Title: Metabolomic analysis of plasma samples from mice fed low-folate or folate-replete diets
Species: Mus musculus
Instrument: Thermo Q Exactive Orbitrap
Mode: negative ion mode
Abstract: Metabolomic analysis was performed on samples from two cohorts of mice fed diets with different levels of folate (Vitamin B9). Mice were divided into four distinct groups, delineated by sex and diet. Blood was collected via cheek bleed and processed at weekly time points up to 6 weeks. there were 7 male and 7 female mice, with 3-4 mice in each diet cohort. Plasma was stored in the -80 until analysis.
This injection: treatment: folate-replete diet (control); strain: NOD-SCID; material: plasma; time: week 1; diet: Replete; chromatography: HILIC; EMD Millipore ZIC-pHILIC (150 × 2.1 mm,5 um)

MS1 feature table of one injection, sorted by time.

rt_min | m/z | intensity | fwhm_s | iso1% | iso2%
8.96 | 302.102 | 9.2e4 | 14 | - | -
8.96 | 888.221 | 8.9e4 | 13 | - | -
8.96 | 445.125 | 8.2e4 | 7 | - | -
8.96 | 346.128 | 7.5e4 | 7 | - | -
8.96 | 118.041 | 6.7e4 | 23 | - | -
8.96 | 397.080 | 5.9e4 | 31 | - | -
8.96 | 166.023 | 4.1e4 | 9 | - | -
8.96 | 144.112 | 3.9e4 | 8 | - | -
8.98 | 328.117 | 5.0e5 | 10 | - | -
8.98 | 217.039 | 3.5e5 | 30 | - | -
8.98 | 162.071 | 3.2e5 | 15 | - | -
8.98 | 177.041 | 2.6e5 | 13 | - | -
8.98 | 411.166 | 2.1e5 | 10 | - | -
8.98 | 316.117 | 2.1e5 | 13 | - | -
8.98 | 887.823 | 1.9e5 | 5 | - | -
8.98 | 436.160 | 1.8e5 | 9 | - | -
8.98 | 554.213 | 1.8e5 | 8 | - | -
8.98 | 293.076 | 1.7e5 | 12 | - | -
8.98 | 112.052 | 1.4e5 | 14 | - | -
8.98 | 343.138 | 1.1e5 | 12 | - | -
8.98 | 136.052 | 1.0e5 | 12 | - | -
8.98 | 420.177 | 9.4e4 | 9 | - | -
8.98 | 223.029 | 8.8e4 | 30 | - | -
8.98 | 146.025 | 7.6e4 | 162 | - | -
8.98 | 192.989 | 7.3e4 | 10 | - | -
8.98 | 215.062 | 6.8e4 | 10 | - | -
8.98 | 365.053 | 5.4e4 | 6 | - | -
8.98 | 127.020 | 5.2e4 | 21 | - | -
8.98 | 93.046 | 5.1e4 | 8 | - | -
8.98 | 141.092 | 5.0e4 | 79 | - | -
9.00 | 367.131 | 2.0e5 | 17 | - | -
9.00 | 83.014 | 1.4e5 | 14 | - | -
9.00 | 887.923 | 1.3e5 | 8 | - | -
9.00 | 205.036 | 1.2e5 | 10 | - | -
9.00 | 888.020 | 1.0e5 | 16 | - | -
9.00 | 399.096 | 8.3e4 | 7 | - | -
9.00 | 440.152 | 8.0e4 | 10 | - | -
9.00 | 152.044 | 7.8e4 | 16 | - | -
9.00 | 118.080 | 7.2e4 | 21 | - | -
9.00 | 859.539 | 6.7e4 | 32 | - | -
9.00 | 168.036 | 4.5e4 | 10 | - | -
9.01 | 283.114 | 2.8e5 | 9 | - | -
9.01 | 334.127 | 2.6e5 | 23 | - | -
9.01 | 887.721 | 1.4e5 | 7 | - | -
9.01 | 341.151 | 1.1e5 | 13 | - | -
9.01 | 161.010 | 1.1e5 | 32 | - | -
9.01 | 190.018 | 1.1e5 | 13 | - | -
9.01 | 367.069 | 1.0e5 | 20 | - | -
9.01 | 299.025 | 1.0e5 | 10 | - | -
9.01 | 125.001 | 7.5e4 | 16 | - | -
9.01 | 393.102 | 5.9e4 | 9 | - | -
9.01 | 384.119 | 4.9e4 | 24 | - | -
9.03 | 188.021 | 2.8e5 | 15 | - | -
9.03 | 125.900 | 1.5e5 | 20 | - | -
9.03 | 895.595 | 6.8e4 | 17 | - | -
9.05 | 92.048 | 3.7e5 | 10 | - | -
9.05 | 439.149 | 3.5e5 | 13 | - | -
9.05 | 352.094 | 3.4e5 | 12 | - | -
9.05 | 224.066 | 9.9e4 | 14 | - | -
9.05 | 155.108 | 8.6e4 | 29 | - | -
9.05 | 268.104 | 8.0e4 | 6 | - | -
9.05 | 111.020 | 6.1e4 | 37 | - | -
9.05 | 175.062 | 5.5e4 | 8 | - | -
9.07 | 310.115 | 3.0e5 | 12 | - | -
9.07 | 385.117 | 1.9e5 | 29 | - | -
9.07 | 316.152 | 6.2e4 | 8 | - | -
9.07 | 134.048 | 4.4e4 | 29 | - | -
9.09 | 83.014 | 1.6e5 | 5 | - | -
9.09 | 212.066 | 1.1e5 | 14 | - | -
9.09 | 185.155 | 6.6e4 | 115 | - | -
9.09 | 116.973 | 5.2e4 | 8 | - | -
9.09 | 218.041 | 5.2e4 | 18 | - | -
9.09 | 155.083 | 4.3e4 | 13 | - | -
9.09 | 228.081 | 4.0e4 | 8 | - | -
9.11 | 463.094 | 1.7e5 | 16 | - | -
9.11 | 125.018 | 1.7e5 | 10 | - | -
9.11 | 168.051 | 1.1e5 | 23 | - | -
9.11 | 320.008 | 5.6e4 | 12 | - | -
9.11 | 869.579 | 4.7e4 | 8 | - | -
9.13 | 554.160 | 3.2e5 | 20 | - | -
9.13 | 90.028 | 2.0e5 | 39 | - | -
9.13 | 215.019 | 1.8e5 | 14 | - | -
9.13 | 205.053 | 1.7e5 | 17 | - | -
9.13 | 176.045 | 1.6e5 | 16 | - | -
9.13 | 220.808 | 1.5e5 | 18 | - | -
9.13 | 218.811 | 1.3e5 | 14 | - | -
9.13 | 216.810 | 9.8e4 | 17 | - | -
9.13 | 215.812 | 8.3e4 | 10 | - | -
9.13 | 265.148 | 7.6e4 | 16 | - | -
9.13 | 185.056 | 7.2e4 | 15 | - | -
9.13 | 222.805 | 5.4e4 | 6 | - | -
9.13 | 122.025 | 5.4e4 | 21 | - | -
9.13 | 490.978 | 5.1e4 | 7 | - | -
9.13 | 111.045 | 3.9e4 | 10 | - | -
9.15 | 174.829 | 2.6e5 | 10 | - | -
9.15 | 125.025 | 2.4e5 | 15 | - | -
9.15 | 83.014 | 2.0e5 | 10 | - | -
9.15 | 275.000 | 1.5e5 | 22 | - | -
9.15 | 807.291 | 1.5e5 | 8 | - | -
9.15 | 153.017 | 1.3e5 | 13 | - | -
9.15 | 72.993 | 1.3e5 | 13 | - | -
9.15 | 239.023 | 1.1e5 | 23 | - | -
9.15 | 257.820 | 9.7e4 | 9 | - | -
9.15 | 471.080 | 8.4e4 | 20 | - | -
9.15 | 176.826 | 8.4e4 | 8 | - | -
9.15 | 245.115 | 7.8e4 | 21 | - | -
9.15 | 936.624 | 5.7e4 | 13 | - | -
9.15 | 137.105 | 4.9e4 | 18 | - | -
9.15 | 167.837 | 4.8e4 | 6 | - | -
9.15 | 309.084 | 4.1e4 | 6 | - | -
9.17 | 139.985 | 1.7e5 | 14 | - | -
9.17 | 141.017 | 1.6e5 | 12 | - | -
9.17 | 167.058 | 1.3e5 | 54 | - | -
9.17 | 278.982 | 1.2e5 | 10 | - | -
9.17 | 255.822 | 1.1e5 | 13 | - | -
9.17 | 148.992 | 1.0e5 | 16 | - | -
9.17 | 303.922 | 9.8e4 | 7 | - | -
9.17 | 269.088 | 9.5e4 | 18 | - | -
9.17 | 276.997 | 7.4e4 | 16 | - | -
9.17 | 284.033 | 7.1e4 | 17 | - | -
9.17 | 401.076 | 7.1e4 | 24 | - | -
9.17 | 858.528 | 6.3e4 | 29 | - | -
9.17 | 462.098 | 5.9e4 | 15 | - | -
9.17 | 201.039 | 4.3e4 | 8 | - | -
9.19 | 444.087 | 3.0e5 | 20 | - | -
9.19 | 149.046 | 2.3e5 | 14 | - | -
9.19 | 314.100 | 2.2e5 | 10 | - | -
9.19 | 367.087 | 1.7e5 | 13 | - | -
9.19 | 118.981 | 1.5e5 | 14 | - | -
9.19 | 214.073 | 1.1e5 | 12 | - | -
9.19 | 794.230 | 9.3e4 | 17 | 71 | -
9.19 | 215.056 | 8.4e4 | 17 | - | -
9.19 | 307.085 | 8.0e4 | 10 | - | -
9.19 | 367.075 | 7.0e4 | 14 | - | -
9.19 | 117.056 | 5.9e4 | 31 | - | -
9.19 | 766.543 | 5.8e4 | 6 | - | -
9.19 | 120.997 | 5.7e4 | 10 | - | -
9.19 | 257.034 | 5.6e4 | 14 | - | -
9.19 | 100.041 | 5.3e4 | 35 | - | -
9.19 | 349.163 | 4.2e4 | 9 | - | -
9.21 | 125.900 | 3.8e5 | 17 | - | -
9.21 | 872.607 | 1.6e5 | 209 | - | -
9.21 | 97.030 | 1.1e5 | 33 | - | -
9.21 | 221.013 | 9.6e4 | 14 | - | -
9.21 | 219.809 | 8.5e4 | 16 | - | -
9.21 | 699.500 | 7.4e4 | 56 | - | -
9.21 | 214.945 | 6.9e4 | 12 | - | -
9.21 | 127.040 | 6.4e4 | 32 | - | -
9.21 | 187.098 | 6.3e4 | 17 | - | -
9.21 | 180.067 | 5.7e4 | 21 | - | -
9.21 | 187.042 | 5.5e4 | 10 | - | -
9.23 | 75.009 | 2.1e5 | 16 | - | -
9.23 | 231.099 | 1.0e5 | 14 | - | -
9.23 | 549.057 | 8.4e4 | 16 | - | -
9.23 | 247.130 | 7.7e4 | 13 | - | -
9.23 | 324.119 | 7.7e4 | 12 | - | -
9.23 | 91.778 | 6.6e4 | 29 | - | -
9.23 | 116.929 | 6.6e4 | 59 | - | -
9.23 | 110.025 | 6.3e4 | 73 | - | -
9.23 | 214.811 | 5.9e4 | 10 | - | -
9.23 | 238.987 | 5.7e4 | 17 | - | -
9.23 | 101.022 | 3.9e4 | 6 | - | -
9.25 | 227.104 | 1.6e5 | 12 | - | -
9.25 | 370.114 | 1.5e5 | 31 | - | -
9.25 | 347.076 | 1.5e5 | 20 | - | -
9.25 | 807.201 | 1.4e5 | 21 | - | -
9.25 | 227.065 | 1.4e5 | 8 | - | -
9.25 | 427.073 | 1.1e5 | 24 | - | -
9.25 | 185.082 | 8.2e4 | 20 | - | -
9.25 | 334.106 | 5.5e4 | 7 | - | -
9.25 | 168.047 | 5.4e4 | 14 | - | -
9.25 | 159.078 | 5.0e4 | 7 | - | -
9.27 | 203.021 | 2.9e5 | 9 | - | -
9.27 | 239.065 | 2.6e5 | 9 | - | -
9.27 | 535.157 | 2.3e5 | 8 | 27 | -
9.27 | 187.109 | 2.0e5 | 12 | - | -
9.27 | 322.114 | 1.7e5 | 7 | - | -
9.27 | 300.121 | 1.5e5 | 13 | - | -
9.27 | 138.020 | 1.4e5 | 573 | - | -
9.27 | 438.985 | 1.2e5 | 10 | - | -
9.27 | 103.040 | 9.0e4 | 28 | - | -
9.27 | 883.539 | 8.3e4 | 16 | 53 | -
9.27 | 152.036 | 8.2e4 | 85 | - | -
9.27 | 250.146 | 6.9e4 | 38 | - | -
9.27 | 205.072 | 6.4e4 | 7 | - | -
9.27 | 98.398 | 4.9e4 | 31 | - | -
9.27 | 327.234 | 4.0e4 | 14 | - | -
9.28 | 125.900 | 4.8e5 | 10 | - | -
9.28 | 145.068 | 4.0e5 | 5 | - | -
9.28 | 360.012 | 3.7e5 | 16 | - | -
9.28 | 481.165 | 2.6e5 | 7 | - | -
9.28 | 108.013 | 2.5e5 | 9 | - | -
9.28 | 367.082 | 2.5e5 | 30 | - | -
9.28 | 96.978 | 2.1e5 | 114 | - | -
9.28 | 333.112 | 2.0e5 | 8 | - | -
9.28 | 261.055 | 2.0e5 | 10 | - | -
9.28 | 288.076 | 1.9e5 | 8 | - | -
9.28 | 205.018 | 1.5e5 | 8 | - | -
9.28 | 79.957 | 1.3e5 | 7 | - | -
9.28 | 385.093 | 1.3e5 | 7 | - | -
9.28 | 403.103 | 1.3e5 | 9 | - | -
9.28 | 183.018 | 1.0e5 | 13 | - | -
9.28 | 145.110 | 9.2e4 | 13 | - | -
9.28 | 494.168 | 8.3e4 | 7 | - | -
9.28 | 457.168 | 7.0e4 | 5 | - | -
9.28 | 180.088 | 5.9e4 | 5 | - | -
9.28 | 227.794 | 4.6e4 | 81 | - | -
9.30 | 181.029 | 5.0e5 | 13 | - | -
9.30 | 143.108 | 4.4e5 | 274 | - | -
9.30 | 356.150 | 2.8e5 | 9 | - | -
9.30 | 495.164 | 2.5e5 | 7 | - | -
9.30 | 187.073 | 1.8e5 | 12 | - | -
9.30 | 329.088 | 1.8e5 | 8 | - | -
9.30 | 459.170 | 1.6e5 | 7 | - | -
9.30 | 281.028 | 1.4e5 | 10 | - | -
9.30 | 276.064 | 1.0e5 | 7 | - | -
9.30 | 333.051 | 8.8e4 | 8 | - | -
9.30 | 402.165 | 8.7e4 | 9 | - | -
9.30 | 189.077 | 7.4e4 | 42 | - | -
9.30 | 232.083 | 6.9e4 | 9 | - | -
9.30 | 930.660 | 6.1e4 | 9 | - | -
9.30 | 242.052 | 5.9e4 | 37 | - | -
9.30 | 365.136 | 5.8e4 | 13 | - | -
9.30 | 627.224 | 4.2e4 | 5 | - | -
9.32 | 321.081 | 4.9e5 | 14 | - | -
9.32 | 109.041 | 3.8e5 | 12 | - | -
9.32 | 335.096 | 3.4e5 | 28 | 17 | -
9.32 | 125.036 | 3.4e5 | 12 | - | -
9.32 | 319.028 | 3.1e5 | 9 | - | -
9.32 | 458.127 | 2.5e5 | 8 | - | -
9.32 | 848.606 | 2.4e5 | 232 | - | -
9.32 | 252.055 | 9.3e4 | 13 | - | -
9.32 | 514.103 | 8.7e4 | 5 | - | -
9.32 | 183.103 | 7.9e4 | 65 | - | -
9.32 | 902.629 | 7.9e4 | 7 | - | -
9.32 | 208.986 | 7.6e4 | 15 | - | -
9.32 | 82.030 | 7.4e4 | 15 | - | -
9.32 | 74.991 | 7.4e4 | 132 | - | -
9.32 | 503.147 | 7.1e4 | 8 | - | -
9.32 | 95.976 | 6.9e4 | 9 | - | -
9.32 | 170.046 | 6.4e4 | 12 | - | -
9.32 | 315.102 | 5.4e4 | 8 | - | -
9.32 | 548.060 | 5.0e4 | 8 | - | -
9.32 | 131.072 | 4.5e4 | 8 | - | -
9.32 | 122.033 | 4.3e4 | 27 | - | -
9.32 | 313.103 | 4.2e4 | 6 | - | -
9.32 | 889.574 | 4.0e4 | 9 | - | -
9.32 | 141.020 | 4.0e4 | 10 | - | -
9.34 | 146.059 | 5.1e5 | 10 | - | -
9.34 | 382.049 | 3.6e5 | 10 | - | -
9.34 | 142.999 | 3.1e5 | 16 | - | -
9.34 | 432.130 | 3.0e5 | 8 | 15 | 48
9.34 | 221.801 | 2.3e5 | 70 | - | -
9.34 | 460.110 | 2.2e5 | 8 | - | -
9.34 | 124.000 | 1.2e5 | 14 | - | -
9.34 | 894.593 | 1.1e5 | 125 | - | -
9.34 | 101.072 | 1.0e5 | 10 | - | -
9.34 | 291.132 | 7.7e4 | 6 | - | -
9.34 | 259.013 | 6.8e4 | 24 | - | -
9.34 | 381.111 | 5.6e4 | 12 | - | -
9.34 | 250.039 | 4.8e4 | 7 | - | -
9.34 | 482.168 | 4.2e4 | 6 | - | -
9.36 | 124.003 | 4.8e5 | 6 | - | -
9.36 | 145.056 | 4.3e5 | 10 | - | -
9.36 | 286.061 | 3.5e5 | 10 | - | -
9.36 | 202.073 | 2.2e5 | 12 | - | -
9.36 | 308.033 | 1.3e5 | 7 | - | -
9.36 | 188.105 | 1.1e5 | 12 | - | -
9.36 | 123.999 | 9.3e4 | 5 | - | -
9.36 | 436.114 | 8.3e4 | 7 | - | -
9.36 | 438.116 | 7.8e4 | 8 | - | -
9.36 | 417.062 | 7.3e4 | 9 | - | -
9.36 | 482.093 | 6.9e4 | 7 | - | -
9.36 | 380.087 | 6.8e4 | 23 | - | -
9.36 | 203.057 | 5.8e4 | 14 | - | -
9.36 | 457.130 | 5.5e4 | 7 | - | -
9.36 | 364.038 | 3.9e4 | 6 | - | -
9.38 | 123.971 | 2.4e5 | 14 | - | -
9.38 | 173.010 | 2.4e5 | 14 | - | -
9.38 | 492.121 | 1.6e5 | 10 | - | -
9.38 | 439.056 | 1.6e5 | 8 | - | -
9.38 | 98.025 | 1.4e5 | 117 | - | -
9.38 | 270.077 | 1.1e5 | 7 | - | -
9.38 | 145.072 | 9.5e4 | 12 | - | -
9.38 | 166.018 | 9.4e4 | 8 | - | -
9.38 | 883.588 | 7.3e4 | 19 | - | -
9.38 | 337.090 | 7.2e4 | 14 | - | -
9.38 | 244.083 | 6.1e4 | 12 | - | -
9.38 | 314.041 | 5.1e4 | 7 | - | -
9.38 | 89.026 | 4.6e4 | 6 | - | -
9.40 | 174.017 | 4.5e5 | 20 | - | -
9.40 | 847.598 | 3.9e5 | 231 | - | -
9.40 | 870.594 | 3.4e5 | 209 | - | -
9.40 | 529.159 | 1.7e5 | 13 | - | -
9.40 | 140.072 | 1.2e5 | 52 | - | -
9.40 | 363.075 | 8.6e4 | 10 | - | -
9.40 | 319.079 | 8.2e4 | 8 | - | -
9.40 | 199.098 | 5.6e4 | 57 | - | -
9.40 | 217.072 | 5.3e4 | 42 | - | -
9.40 | 305.075 | 4.6e4 | 13 | - | -
9.42 | 379.083 | 3.4e5 | 21 | - | -
9.42 | 273.000 | 2.4e5 | 20 | - | -
9.42 | 286.978 | 2.3e5 | 17 | - | -
9.42 | 486.023 | 2.0e5 | 16 | - | -
9.42 | 145.069 | 1.8e5 | 15 | - | -
9.42 | 300.040 | 1.4e5 | 24 | - | -
9.42 | 613.124 | 1.2e5 | 13 | - | -
9.42 | 654.176 | 1.2e5 | 7 | - | -
9.42 | 501.048 | 1.0e5 | 13 | - | -
9.42 | 216.831 | 9.4e4 | 75 | - | -
9.42 | 633.179 | 8.6e4 | 71 | - | -
9.42 | 822.583 | 8.3e4 | 182 | - | -
9.42 | 307.068 | 5.4e4 | 15 | - | -
9.42 | 187.098 | 5.1e4 | 51 | - | -
9.42 | 888.222 | 4.7e4 | 7 | - | -
9.42 | 113.061 | 4.3e4 | 51 | - | -
9.44 | 396.007 | 1.2e5 | 15 | - | -
9.44 | 895.596 | 7.3e4 | 51 | - | -
9.44 | 773.065 | 6.2e4 | 7 | - | -
9.44 | 766.545 | 4.1e4 | 12 | - | -
9.44 | 102.020 | 4.0e4 | 26 | - | -
9.44 | 537.007 | 4.0e4 | 8 | - | -
9.46 | 304.071 | 4.7e5 | 20 | - | -
9.46 | 125.900 | 4.3e5 | 97 | - | -
9.46 | 521.034 | 3.3e5 | 14 | - | -
9.46 | 749.087 | 1.6e5 | 10 | - | -
9.46 | 378.090 | 1.4e5 | 21 | - | -
9.46 | 771.068 | 1.4e5 | 10 | - | -
9.46 | 251.018 | 1.3e5 | 14 | - | -
9.46 | 259.058 | 1.1e5 | 9 | - | -
9.46 | 751.083 | 6.3e4 | 8 | - | -
9.46 | 485.026 | 5.4e4 | 13 | - | -
9.46 | 261.150 | 5.3e4 | 185 | - | -
9.46 | 863.157 | 5.2e4 | 8 | - | -
9.46 | 167.108 | 5.0e4 | 62 | - | -
9.46 | 227.093 | 4.1e4 | 30 | - | -
9.46 | 153.092 | 3.9e4 | 32 | - | -
9.48 | 499.052 | 5.0e5 | 12 | 13 | -
9.48 | 113.036 | 3.6e5 | 14 | - | -
9.48 | 125.005 | 2.9e5 | 16 | - | -
9.48 | 624.070 | 2.3e5 | 10 | - | -
9.48 | 124.045 | 2.1e5 | 13 | - | -
9.48 | 473.163 | 2.0e5 | 12 | - | -
9.48 | 218.067 | 1.7e5 | 10 | - | -
9.48 | 71.014 | 1.3e5 | 22 | - | -
9.48 | 114.936 | 1.3e5 | 249 | - | -
9.48 | 591.140 | 1.3e5 | 10 | - | -
9.48 | 874.102 | 1.1e5 | 9 | - | -
9.48 | 164.000 | 1.1e5 | 20 | - | -
9.48 | 124.023 | 9.6e4 | 14 | - | -
9.48 | 626.066 | 8.1e4 | 8 | - | -
9.48 | 83.014 | 7.6e4 | 12 | - | -
9.48 | 124.018 | 7.4e4 | 12 | - | -
9.48 | 95.025 | 7.4e4 | 30 | - | -
9.48 | 123.057 | 7.2e4 | 168 | - | -
9.48 | 909.606 | 7.0e4 | 13 | - | -
9.48 | 881.575 | 6.8e4 | 19 | - | -
9.48 | 374.038 | 6.7e4 | 10 | - | -
9.48 | 841.174 | 6.6e4 | 6 | - | -
9.48 | 411.985 | 5.9e4 | 14 | - | -
9.48 | 533.137 | 4.8e4 | 17 | - | -
9.50 | 127.898 | 2.0e5 | 75 | - | -
9.50 | 115.004 | 1.4e5 | 20 | - | -
9.50 | 646.052 | 1.3e5 | 10 | - | -
9.50 | 257.078 | 1.1e5 | 12 | - | -
9.50 | 187.062 | 9.3e4 | 59 | - | -
9.50 | 896.082 | 8.0e4 | 10 | - | -
9.50 | 763.566 | 7.9e4 | 67 | - | -
9.50 | 123.992 | 7.9e4 | 20 | - | -
9.50 | 793.049 | 7.5e4 | 12 | - | -
9.50 | 668.032 | 6.2e4 | 13 | - | -
9.50 | 155.072 | 5.4e4 | 30 | - | -
9.52 | 173.046 | 1.7e5 | 43 | - | -
9.52 | 124.015 | 1.2e5 | 9 | - | -
9.52 | 311.110 | 1.2e5 | 15 | - | -
9.52 | 316.035 | 1.0e5 | 15 | - | -
9.52 | 266.089 | 8.8e4 | 13 | - | -
9.52 | 105.936 | 8.0e4 | 15 | - | -
9.52 | 250.026 | 7.8e4 | 14 | - | -
9.52 | 408.046 | 7.4e4 | 16 | - | -
9.52 | 396.020 | 7.3e4 | 14 | - | -
9.52 | 409.100 | 7.2e4 | 15 | - | -
9.52 | 648.078 | 6.3e4 | 14 | - | -
9.52 | 523.030 | 6.1e4 | 10 | - | -
9.52 | 461.158 | 6.0e4 | 14 | - | -
9.52 | 273.008 | 5.8e4 | 22 | - | -
9.52 | 134.047 | 5.6e4 | 19 | - | -
9.52 | 888.021 | 5.5e4 | 13 | - | -
9.52 | 153.028 | 4.9e4 | 16 | - | -
9.52 | 141.056 | 4.8e4 | 14 | - | -
9.52 | 223.135 | 4.1e4 | 19 | - | -
9.54 | 543.017 | 1.9e5 | 15 | - | -
9.54 | 404.106 | 1.2e5 | 13 | - | -
9.54 | 363.092 | 8.6e4 | 15 | - | -
9.54 | 391.104 | 6.3e4 | 13 | - | -
9.54 | 285.135 | 4.2e4 | 18 | - | -
9.55 | 278.043 | 1.8e5 | 13 | - | -
9.55 | 225.796 | 1.5e5 | 94 | - | -
9.55 | 267.073 | 1.1e5 | 15 | - | -
9.55 | 243.019 | 1.1e5 | 11 | - | -
